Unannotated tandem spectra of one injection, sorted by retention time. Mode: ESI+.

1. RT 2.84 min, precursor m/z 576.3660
m/z	Height [%]
223.155	100
211.145	69
251.152	50
110.071	44
183.148	39
326.207	32
178.132	26
212.147	19
116.069	16
229.155	16
206.132	14
155.085	13
224.163	9
102.058	9
155.840	9
439.290	8
461.285	8
138.060	8
234.115	7
185.150	7
464.187	7
243.114	7
265.854	7
145.069	6
70.065	6
252.141	6
253.154	6
114.093	6
246.155	6
319.262	6
327.203	6
458.232	6
143.087	6
213.145	6
230.156	6
398.191	6

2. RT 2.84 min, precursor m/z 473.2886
m/z	Height [%]
229.155	100
217.135	44
120.084	19
70.066	17
230.161	17
183.147	14
218.144	12
245.127	9
86.095	9
130.048	8
247.057	8
226.148	7
138.077	7
328.161	6
471.674	6
244.120	6
271.118	6
148.070	6
188.080	6
263.142	6
325.189	6
200.115	6
211.112	6
251.176	5
378.237	5
254.128	5
445.214	5
215.140	5
110.071	4
237.158	4
171.100	4
302.108	4
233.755	4
365.382	4
376.232	4

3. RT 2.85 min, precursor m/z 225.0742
m/z	Height [%]
179.063	100
207.058	28
180.061	14
152.053	9
178.025	4
208.064	4
171.048	4
131.156	3
186.088	3
196.087	3
153.052	3
128.054	3
181.073	3
197.072	3
80.903	2
182.075	2

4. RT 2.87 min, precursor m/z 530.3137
m/z	Height [%]
229.157	100
155.082	23
127.089	14
230.159	8
284.140	7
302.150	5
183.151	4
217.134	4
70.067	4
120.082	4
383.231	3
245.129	3
274.158	2
286.178	2
376.222	2
156.084	1
128.089	1
231.157	1
399.202	1
256.144	1

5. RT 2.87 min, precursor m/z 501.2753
m/z	Height [%]
230.113	100
337.225	25
261.124	19
155.083	18
217.134	17
136.076	16
183.151	16
213.086	16
233.130	15
252.135	11
70.064	9
245.128	9
240.169	6
365.220	6
120.083	6
231.117	6
338.230	6
204.137	5
408.189	5
484.290	5
388.217	4
133.061	4
399.200	4
391.196	4
301.193	4
329.184	4
115.089	3
156.083	3
501.281	3
232.130	3
415.192	3
116.068	3
290.151	3
302.167	3
234.132	3
390.176	3

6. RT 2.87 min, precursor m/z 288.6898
m/z	Height [%]
110.073	100
178.134	82
223.157	35
251.147	29
224.160	23
93.045	20
111.076	18
116.069	17
138.062	12
107.056	11
179.134	11
235.160	8
183.152	8
70.063	7
178.064	7
234.112	6
198.100	6
135.082	6
159.054	6
161.120	5
168.103	5
206.132	5
86.095	5
124.085	5
196.158	5
233.141	5
109.063	4
120.057	4
219.109	4
230.172	4
276.157	4
87.106	4
245.096	4
189.073	4
249.144	4
263.107	4

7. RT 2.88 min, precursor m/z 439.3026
m/z	Height [%]
229.154	100
326.207	78
230.155	30
183.148	28
126.054	23
98.060	20
116.071	18
86.098	17
70.067	15
327.210	14
211.154	13
279.142	13
195.118	12
437.203	11
237.119	11
261.126	10
269.169	10
217.153	9
190.091	9
202.058	9
136.077	8
212.138	8
233.141	8
391.192	8
227.165	7
328.195	7
213.133	7
278.142	7
167.113	7
159.103	7
219.111	7
273.126	6
324.224	6
298.177	6
155.164	6
226.158	6

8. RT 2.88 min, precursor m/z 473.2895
m/z	Height [%]
229.154	100
217.138	28
247.065	16
230.157	16
70.068	12
245.130	12
246.075	10
120.078	9
183.148	9
352.162	9
433.723	9
244.169	8
287.099	8
212.082	7
86.095	7
136.077	7
218.155	7
146.060	7
184.157	7
471.249	7
201.072	7
356.156	7
196.114	6
185.080	6
204.129	6
181.130	5
213.123	5
311.193	5
428.179	5
431.204	5
364.115	5

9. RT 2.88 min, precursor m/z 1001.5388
m/z	Height [%]
337.224	100
230.114	85
365.218	54
594.325	52
183.151	45
338.226	35
252.133	35
595.328	33
261.126	23
155.083	16
231.121	15
390.185	15
229.154	13
399.202	12
772.413	12
245.129	12
366.223	12
253.141	11
562.259	11
500.293	11
512.279	11
440.252	10
528.271	9
217.127	9
505.250	9
773.408	9
745.390	8
741.385	8
744.410	8
233.138	8
240.174	8
484.291	8
391.173	7
462.257	7
268.166	6
380.198	6

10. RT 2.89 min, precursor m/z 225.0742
m/z	Height [%]
179.062	100
207.055	43
197.072	13
180.061	12
152.049	9
208.057	9
181.075	8
153.047	6
171.066	4
196.087	3
155.156	3
178.030	2
209.012	2

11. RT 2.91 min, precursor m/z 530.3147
m/z	Height [%]
229.156	100
127.087	20
155.082	20
230.157	9
284.139	6
302.148	4
274.154	3
217.133	3
120.082	3
245.126	3
70.065	3
183.151	3
256.142	2
128.090	2
156.084	2
376.221	2
303.154	1
285.139	1
399.204	1
371.207	1
252.133	1
231.161	1

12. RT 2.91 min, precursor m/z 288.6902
m/z	Height [%]
110.071	100
178.135	80
251.148	53
223.156	19
116.070	15
70.064	14
86.097	11
95.058	10
206.133	9
224.149	9
117.073	8
217.133	6
132.047	6
234.105	6
150.070	6
179.140	6
83.063	6
111.076	6
71.072	5
85.036	5
107.056	5
229.167	5
181.121	5
268.176	5
192.073	4
212.101	4
270.288	4
193.135	4
227.030	4
233.140	4
151.110	4
245.155	4
270.184	4
183.143	3
223.065	3
287.179	3

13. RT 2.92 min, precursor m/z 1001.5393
m/z	Height [%]
230.116	100
337.225	91
594.322	87
365.220	70
252.139	64
366.223	38
233.125	27
261.129	27
595.331	24
772.411	24
245.129	23
229.157	22
211.145	17
240.173	15
338.229	15
183.149	15
217.136	14
136.073	14
155.081	13
484.292	13
399.208	12
512.275	10
408.189	10
505.236	10
741.400	10
462.277	9
253.133	9
390.193	9
268.165	9
363.178	9
120.083	8
139.089	8
391.182	8
577.293	8
285.185	7
497.284	7

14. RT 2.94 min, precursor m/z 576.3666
m/z	Height [%]
251.152	100
223.154	63
183.148	54
211.145	40
326.207	31
229.156	22
110.072	22
252.154	17
116.070	13
461.279	13
178.131	12
224.158	11
327.202	9
300.139	8
206.134	7
111.076	7
347.215	7
138.069	7
228.168	7
462.313	7
439.288	6
212.147	6
513.262	6
283.128	5
185.089	5
245.129	5
222.130	5
421.713	5
86.097	5
197.132	5
259.069	5
336.281	4
343.177	4
167.063	4
330.184	4
190.003	4

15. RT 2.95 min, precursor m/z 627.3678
m/z	Height [%]
383.232	100
229.159	59
155.079	32
384.234	23
217.128	22
245.117	20
627.359	17
512.285	15
183.152	15
365.213	15
302.147	12
399.208	12
268.169	11
480.287	11
285.126	11
303.139	11
326.151	11
230.158	10
339.186	10
402.654	10
213.132	10
244.124	10
165.067	9
337.219	9
557.301	9
169.137	9
214.166	9
286.187	9
366.247	9
156.126	9
265.147	9
211.081	8
227.105	8
245.243	8
126.088	8
175.133	7

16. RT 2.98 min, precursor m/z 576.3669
m/z	Height [%]
251.150	100
223.155	67
211.145	49
183.148	35
326.208	24
178.130	18
110.075	15
116.072	14
252.156	13
229.154	12
184.153	8
433.297	7
461.291	6
439.286	6
212.143	6
244.134	5
302.135	5
155.148	5
155.085	5
315.163	5
256.164	5
327.193	4
224.173	4
319.164	4
396.106	4
166.067	4
206.128	4
288.212	4
414.181	4
135.082	4
231.130	4
338.106	4
410.157	4
193.134	3
198.091	3
220.102	3

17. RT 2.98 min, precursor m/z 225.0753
m/z	Height [%]
179.060	100
207.057	43
180.058	19
152.046	17
181.072	12
130.041	10
208.060	9
197.073	9
171.061	7
184.075	4
164.077	4
155.069	3
151.047	3
154.078	3
140.053	3
170.067	3
178.055	2
153.051	2
169.013	2
120.050	2

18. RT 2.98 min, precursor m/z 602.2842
m/z	Height [%]
217.132	100
340.134	30
218.139	18
245.127	16
243.083	13
263.140	13
167.082	12
116.071	10
70.067	8
312.134	7
215.086	7
249.169	7
454.255	7
234.124	7
459.200	7
237.109	6
257.093	6
277.168	6
226.147	5
332.144	5
375.241	5
120.056	5
406.165	5
195.124	5
264.145	5
279.126	5
360.199	5
183.161	4
244.097	4
374.242	4
313.129	4
378.248	4
166.059	4
148.077	4
168.086	4
314.134	4

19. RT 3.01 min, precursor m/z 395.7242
m/z	Height [%]
136.076	100
261.125	58
245.135	47
155.082	44
120.082	37
217.138	36
119.048	33
233.129	32
147.048	30
229.157	27
302.151	27
70.070	24
303.149	22
262.128	21
234.135	19
127.085	17
86.097	16
318.169	15
148.077	15
98.060	14
91.054	13
209.085	13
241.120	13
262.993	12
381.191	12
208.063	12
230.075	11
380.196	11
95.060	10
205.136	10
240.171	10
224.149	10
371.203	10
129.105	10
244.163	10
386.236	10

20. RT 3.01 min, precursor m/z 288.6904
m/z	Height [%]
110.072	100
223.159	83
178.131	40
233.140	36
116.069	35
70.062	31
181.113	26
86.097	23
112.079	15
251.153	15
270.184	14
167.153	13
274.211	13
242.071	12
249.183	12
172.034	11
206.119	11
220.036	10
117.066	10
179.133	10
183.151	10
224.163	10
166.067	9
198.100	9
210.091	9
185.080	9
161.087	8
146.060	8
191.949	8
211.090	8
229.148	8
286.188	8
175.060	7
284.168	6

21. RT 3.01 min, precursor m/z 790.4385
m/z	Height [%]
383.229	100
229.156	67
286.177	21
217.134	19
261.126	16
233.130	16
384.230	15
530.293	14
155.082	13
390.189	12
270.146	9
245.128	9
408.190	9
230.158	9
505.250	7
409.192	7
70.066	6
563.269	6
287.179	5
562.274	5
136.073	5
120.083	5
268.168	5
365.206	5
385.229	4
362.183	4
364.179	4
252.136	4
183.146	4
234.136	4
443.229	4
627.342	3
318.112	3
531.305	3
506.247	3
663.396	3

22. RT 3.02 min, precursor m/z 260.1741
m/z	Height [%]
175.062	100
159.071	36
188.070	31
146.060	26
184.110	17
176.070	16
130.056	14
200.105	14
189.075	14
147.071	13
214.120	12
190.082	11
162.054	11
172.080	10
199.034	10
256.919	10
144.822	10
174.055	9
240.101	9
195.159	9
156.078	7
158.059	7
186.090	7

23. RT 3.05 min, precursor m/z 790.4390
m/z	Height [%]
383.230	100
229.157	61
286.177	21
233.129	18
261.126	18
384.232	16
155.086	14
136.075	13
530.298	12
408.195	11
217.136	9
505.244	8
120.084	8
230.155	7
531.298	7
245.130	7
287.183	7
562.259	6
270.143	6
252.138	6
390.173	4
337.223	4
127.085	4
269.152	4
362.186	3
399.202	3
240.173	3
268.169	3
393.217	3
409.212	2
627.354	2
391.192	2
218.143	2
249.093	2
338.227	2
540.264	2

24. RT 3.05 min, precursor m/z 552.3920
m/z	Height [%]
229.155	100
211.147	73
183.153	44
86.098	13
324.227	11
184.154	7
212.148	6
255.165	6
230.164	6
296.232	5
291.838	4
386.199	4
402.705	4
306.219	4
339.186	4
451.313	4
155.156	4
213.123	4
343.047	4
98.054	4
285.115	4
309.150	4
70.064	3
130.092	3
352.233	3
407.169	3
414.727	3
193.094	3
326.235	3
392.689	3
405.152	3
221.115	3
305.184	3
368.140	3
382.151	3
132.106	3

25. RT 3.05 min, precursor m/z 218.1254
m/z	Height [%]
159.068	100
175.067	29
158.076	21
160.072	15
216.130	14
176.068	12
170.059	9
177.047	8
105.054	8
130.041	8
182.092	8
189.082	8
183.080	6
162.056	4

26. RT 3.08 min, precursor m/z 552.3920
m/z	Height [%]
229.154	100
211.144	46
183.150	42
324.230	8
306.219	8
230.159	8
342.239	7
86.097	6
439.298	4
70.066	4
205.099	3
271.086	3
325.230	3
212.149	3
375.205	2
365.210	2
96.082	2
126.066	2
231.161	2
147.110	2
116.082	2
166.060	2
326.209	2
214.139	2
297.231	2
421.270	2
440.291	2
184.151	2
336.106	2
85.026	2
229.068	2
283.106	1
343.239	1
390.192	1
296.228	1
528.171	1

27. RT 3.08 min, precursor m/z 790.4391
m/z	Height [%]
383.230	100
229.155	64
286.176	32
261.127	26
136.078	21
155.083	18
384.229	17
217.136	16
408.195	16
233.128	15
530.294	15
230.159	12
505.241	10
127.087	8
628.333	7
483.218	6
270.148	6
262.119	5
234.131	5
120.081	5
562.257	5
337.222	5
365.219	5
183.152	5
531.309	4
128.093	4
199.119	4
240.167	4
252.134	4
269.152	4
245.124	4
399.216	3
310.788	3
318.138	3
627.352	3
487.768	3

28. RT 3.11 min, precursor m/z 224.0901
m/z	Height [%]
179.062	100
207.057	54
180.065	17
181.072	8
208.059	6
152.051	6
197.078	4
224.088	4
153.051	4
196.091	4
209.057	3
171.059	3
170.058	2
182.085	2
194.058	2
195.080	2
102.035	1
212.046	1
115.054	1
125.053	1
128.057	1
130.045	1
191.015	1
178.030	1
200.079	1
147.056	1
166.808	1
208.997	1

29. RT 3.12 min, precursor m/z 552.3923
m/z	Height [%]
229.156	100
211.146	52
183.150	35
324.227	14
230.158	12
212.152	8
342.242	7
278.227	6
86.096	4
231.172	4
306.219	3
232.937	2
296.235	2
361.651	2
257.096	2
307.226	2
126.060	2
219.064	2
223.768	2
295.213	2
138.137	2
251.150	2
439.285	2
325.198	2
308.203	2
416.664	2
239.145	2
255.105	2
263.118	2
415.715	2
297.238	2
430.252	2
70.062	2
120.057	2
332.145	1
426.967	1

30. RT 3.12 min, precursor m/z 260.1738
m/z	Height [%]
175.066	100
186.090	57
146.056	47
188.072	44
159.069	42
172.076	30
190.083	30
176.073	20
163.052	18
184.067	16
160.074	16
200.070	16
202.080	16
189.079	15
242.111	15
145.085	14
158.064	14
209.012	14
187.063	13
243.164	13
174.055	13
130.063	12
173.081	11
214.128	11
185.089	9

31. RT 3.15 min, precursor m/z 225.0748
m/z	Height [%]
179.062	100
207.059	37
197.077	15
208.060	9
180.063	8
178.034	8
170.062	6
130.024	5
131.075	5
153.052	4
171.063	4
181.074	4
129.040	4
199.098	4
117.992	3
152.046	3
215.007	3

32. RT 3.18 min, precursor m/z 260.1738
m/z	Height [%]
159.070	100
175.061	91
186.089	33
172.080	31
162.055	25
147.067	24
176.066	24
158.060	22
146.063	19
258.154	15
188.071	14
145.022	14
160.077	13
187.101	10
190.082	9
131.075	8
148.023	8
133.022	8
107.049	7
157.092	7
211.081	7
242.153	7
174.050	7
198.082	6
144.041	6
130.070	6
214.157	6
120.057	5
243.153	5
244.158	5
202.085	5
116.055	4
178.081	4
189.067	4

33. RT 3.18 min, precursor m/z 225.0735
m/z	Height [%]
179.061	100
207.056	30
180.058	25
178.036	18
152.054	6
171.054	5
209.999	4
125.038	4
210.110	3
92.040	3
128.050	3
208.044	3
196.105	3
130.041	3
153.054	3
170.066	3
208.187	3
154.047	3
181.061	2

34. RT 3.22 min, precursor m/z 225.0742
m/z	Height [%]
179.061	100
207.057	78
208.056	21
180.058	14
225.072	12
178.035	11
197.079	11
171.049	6
153.046	5
183.091	5
125.038	5
181.070	5
128.050	4
152.050	4
159.079	4
110.071	3
209.063	3
102.032	3
120.046	3
110.928	2

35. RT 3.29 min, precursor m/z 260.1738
m/z	Height [%]
175.064	100
159.067	53
188.078	34
147.068	29
172.076	28
162.058	26
186.087	21
176.067	18
190.082	13
174.058	11
242.157	10
146.057	9
161.071	8
119.075	8
105.034	8
121.044	7
170.067	7
214.129	7
252.951	7
200.205	6
167.071	6
171.066	6
258.161	6
148.070	6
144.041	5
95.048	5
192.065	5
157.052	5
173.081	5
202.090	5
163.059	5
160.071	4
187.096	4
198.091	4
203.092	4
226.129	4

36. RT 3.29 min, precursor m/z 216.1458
m/z	Height [%]
159.068	100
160.072	26
172.072	24
133.922	13
104.044	11
175.065	11
173.081	10
146.057	10
186.053	8
130.077	8
158.059	7

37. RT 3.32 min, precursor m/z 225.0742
m/z	Height [%]
179.062	100
207.058	42
180.067	10
208.058	10
152.048	9
197.075	5
153.050	4
120.043	4
159.068	3
170.069	3
171.049	3
178.051	2
181.084	2
212.055	2
143.049	2
172.076	2
207.862	2
154.042	1
208.202	1

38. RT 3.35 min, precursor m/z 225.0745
m/z	Height [%]
179.062	100
207.056	39
180.062	20
152.051	11
153.049	4
208.058	4
171.054	3
197.071	3
184.076	2
198.076	2
128.052	2
154.052	1
178.046	1
181.072	1
159.063	1
125.046	1
170.059	1
129.040	1

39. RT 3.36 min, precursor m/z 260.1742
m/z	Height [%]
175.064	100
159.068	64
188.070	21
146.059	21
186.090	19
147.066	15
176.068	13
162.059	12
173.081	11
172.073	10
160.069	10
130.068	8
184.078	7
187.090	7
189.079	7
258.165	6
158.060	6
133.053	5
200.082	4
202.094	4
163.055	4
198.099	4
129.061	4
214.129	4
106.062	4
177.066	4
116.048	3

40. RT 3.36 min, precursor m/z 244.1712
m/z	Height [%]
244.169	100
159.069	26
172.079	18
210.091	13
146.063	11
175.066	9
145.053	8
184.071	8
242.162	8
158.057	7
216.102	7
174.063	6
186.096	6
84.075	6
132.084	6
219.026	6
160.077	5
152.052	5

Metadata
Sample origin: Pseudomonas aeruginosa
Acquired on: microTOF LC
Sample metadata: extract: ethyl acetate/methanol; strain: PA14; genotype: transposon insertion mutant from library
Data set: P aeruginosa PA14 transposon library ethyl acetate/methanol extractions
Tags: proteomics
